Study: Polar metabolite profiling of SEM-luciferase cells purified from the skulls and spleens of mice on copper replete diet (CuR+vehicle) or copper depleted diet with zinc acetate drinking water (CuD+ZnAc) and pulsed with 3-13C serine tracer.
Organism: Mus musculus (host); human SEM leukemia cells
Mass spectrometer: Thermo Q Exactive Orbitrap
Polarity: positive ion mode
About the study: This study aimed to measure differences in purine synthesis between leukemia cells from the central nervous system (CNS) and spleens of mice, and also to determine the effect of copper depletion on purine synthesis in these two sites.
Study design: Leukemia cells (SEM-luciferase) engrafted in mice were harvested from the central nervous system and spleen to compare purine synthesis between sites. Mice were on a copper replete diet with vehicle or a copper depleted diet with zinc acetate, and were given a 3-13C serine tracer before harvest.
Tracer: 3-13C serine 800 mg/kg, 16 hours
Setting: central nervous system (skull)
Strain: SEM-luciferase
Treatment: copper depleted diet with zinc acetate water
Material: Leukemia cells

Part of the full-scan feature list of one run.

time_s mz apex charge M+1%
394 370.149 2.1e5 - -
394 472.310 1.8e5 - -
394 120.092 1.6e5 - -
394 220.115 1.5e5 - -
394 200.183 1.4e5 - -
395 253.098 9.7e5 - -
395 162.101 6.7e5 - -
395 232.077 3.7e5 - -
395 146.125 2.6e5 - -
395 363.075 2.2e5 - -
395 166.070 2.0e5 - -
395 186.148 1.9e5 - -
396 144.101 6.6e5 - -
396 275.066 3.1e5 - -
396 198.042 2.7e5 - -
396 219.016 1.7e5 - -
396 71.068 1.5e5 - -
396 432.255 1.4e5 - -
396 126.054 1.4e5 - -
398 236.010 1.1e6 - -
398 407.089 9.1e5 - -
398 117.067 4.8e5 - -
398 138.091 2.8e5 - -
398 358.351 2.7e5 - -
398 443.279 2.1e5 - -
398 251.982 2.1e5 - -
398 597.937 1.9e5 - -
398 96.080 1.7e5 - -
398 216.083 1.7e5 - -
398 117.077 1.3e5 - -
399 213.121 9.3e5 - -
399 249.102 5.0e5 - -
399 234.093 4.2e5 - -
399 244.123 2.9e5 - -
399 342.087 2.0e5 - -
400 214.178 3.8e5 - -
400 166.097 2.1e5 - -
400 350.289 1.8e5 - -
401 413.371 2.4e5 - -
401 215.136 1.6e5 - -
401 158.117 1.3e5 - -
402 247.123 6.1e5 - -
402 112.075 2.9e5 - -
402 197.089 2.7e5 - -
402 169.169 2.6e5 - -
402 385.055 2.6e5 - -
402 185.164 2.4e5 - -
402 272.126 2.4e5 - -
402 750.527 2.0e5 - -
402 179.063 2.0e5 - -
402 424.341 1.8e5 - -
402 234.144 1.7e5 - -
402 95.060 1.4e5 - -
403 162.106 9.6e5 - -
403 277.080 7.9e5 - -
403 188.034 6.8e5 - -
403 431.359 3.6e5 - -
403 375.073 1.9e5 - -
404 214.069 3.4e5 - -
404 205.084 3.0e5 - -
404 297.123 2.3e5 - -
404 273.246 2.1e5 - -
404 255.201 2.1e5 - -
404 704.545 2.0e5 - -
404 533.354 1.9e5 - -
404 156.138 1.5e5 - -
406 147.022 4.6e5 - -
406 439.357 1.3e5 - -
407 149.026 1.2e6 - -
407 115.123 7.7e5 - -
407 75.055 5.7e5 - -
407 118.090 5.5e5 - -
407 114.091 4.9e5 - -
407 118.081 4.6e5 - -
407 75.100 3.2e5 - -
407 172.066 2.8e5 - -
407 116.106 2.7e5 - -
407 152.047 2.7e5 - -
407 119.085 2.3e5 - -
407 114.110 2.1e5 - -
407 126.054 1.8e5 - -
407 151.096 1.8e5 - -
407 294.106 1.8e5 - -
407 750.376 1.6e5 - -
407 222.109 1.6e5 - -
407 650.434 1.5e5 - -
407 163.132 1.5e5 - -
408 98.071 1.1e6 - -
408 112.086 7.4e5 - -
408 81.044 5.7e5 - -
408 687.949 3.2e5 - -
408 87.091 3.0e5 - -
408 156.149 2.9e5 - -
408 126.102 2.6e5 - -
408 136.086 2.1e5 - -
408 365.089 2.1e5 - -
408 759.541 1.8e5 - -
408 115.086 1.7e5 - -
408 118.122 1.7e5 - -
408 658.476 1.4e5 - -
409 204.085 9.7e5 - -
409 162.076 7.6e5 - -
409 229.195 6.6e5 - -
409 812.105 4.0e5 - -
409 832.083 2.7e5 - -
409 407.051 2.6e5 - -
409 353.308 1.9e5 - -
409 140.070 1.7e5 - -
410 313.980 1.1e6 - -
410 246.175 2.6e5 - -
410 506.224 2.0e5 - -
410 129.102 1.9e5 - -
410 156.080 1.9e5 - -
410 140.985 1.6e5 - -
410 173.201 1.6e5 - -
411 252.102 5.9e5 - -
411 256.974 2.8e5 - -
411 101.107 2.2e5 - -
411 503.989 1.9e5 - -
411 631.955 1.8e5 - -
413 811.105 1.0e6 - -
413 277.138 8.7e5 - -
413 350.105 4.6e5 - -
413 344.075 4.3e5 - -
413 472.211 3.5e5 - -
413 382.059 3.1e5 - -
413 207.096 2.7e5 - -
413 401.092 2.4e5 - -
413 145.099 2.0e5 - -
413 493.079 2.0e5 - -
413 813.588 1.9e5 - -
413 686.960 1.9e5 - -
413 156.065 1.8e5 - -
413 512.382 1.8e5 - -
414 140.010 1.5e6 - -
414 538.027 7.9e5 1 19
414 247.065 4.4e5 - -
414 609.974 4.1e5 - -
414 483.024 3.8e5 - -
414 203.066 3.4e5 - -
414 247.062 3.3e5 - -
414 560.009 3.0e5 - -
414 439.078 2.3e5 - -
414 325.021 2.0e5 - -
414 424.341 1.6e5 - -
414 351.031 1.5e5 - -
415 224.110 6.4e5 - -
415 182.164 5.0e5 - -
415 298.991 4.6e5 - -
415 364.120 2.7e5 - -
415 442.177 2.4e5 - -
415 302.979 2.4e5 - -
415 224.974 1.5e5 - -
415 192.041 1.5e5 - -
415 256.169 1.5e5 - -
416 291.012 1.1e6 - -
416 213.014 1.1e6 - -
416 515.057 8.8e5 - -
416 296.994 7.1e5 - -
416 164.994 6.3e5 - -
416 116.066 6.1e5 - -
416 636.969 5.5e5 1 38
416 234.993 4.5e5 - -
416 366.097 4.4e5 - -
416 368.113 4.2e5 - -
416 302.232 3.8e5 - -
416 530.980 3.8e5 - -
416 304.990 3.1e5 - -
416 714.944 2.2e5 - -
416 203.061 1.5e5 - -
417 270.035 1.0e6 - -
417 649.431 7.6e5 - -
417 229.953 4.0e5 - -
417 200.164 3.9e5 - -
417 428.106 3.6e5 - -
417 569.029 2.9e5 - -
417 179.063 1.5e5 - -
418 438.075 1.5e6 - -
418 285.004 1.4e6 - -
418 209.001 7.3e5 - -
418 272.992 4.1e5 - -
418 537.039 3.4e5 - -
418 211.167 2.5e5 - -
418 306.984 2.5e5 - -
418 203.102 2.1e5 - -
418 306.118 1.9e5 - -
418 499.184 1.9e5 - -
418 120.011 1.9e5 - -
418 159.148 1.8e5 - -
418 206.100 1.7e5 - -
418 255.067 1.5e5 - -
418 236.085 1.4e5 - -
418 154.086 1.2e5 - -
419 73.076 8.2e5 - -
419 362.952 5.4e5 - -
419 354.067 4.1e5 - -
419 271.036 3.4e5 - -
419 321.990 3.0e5 - -
419 230.038 2.3e5 - -
419 247.073 2.2e5 - -
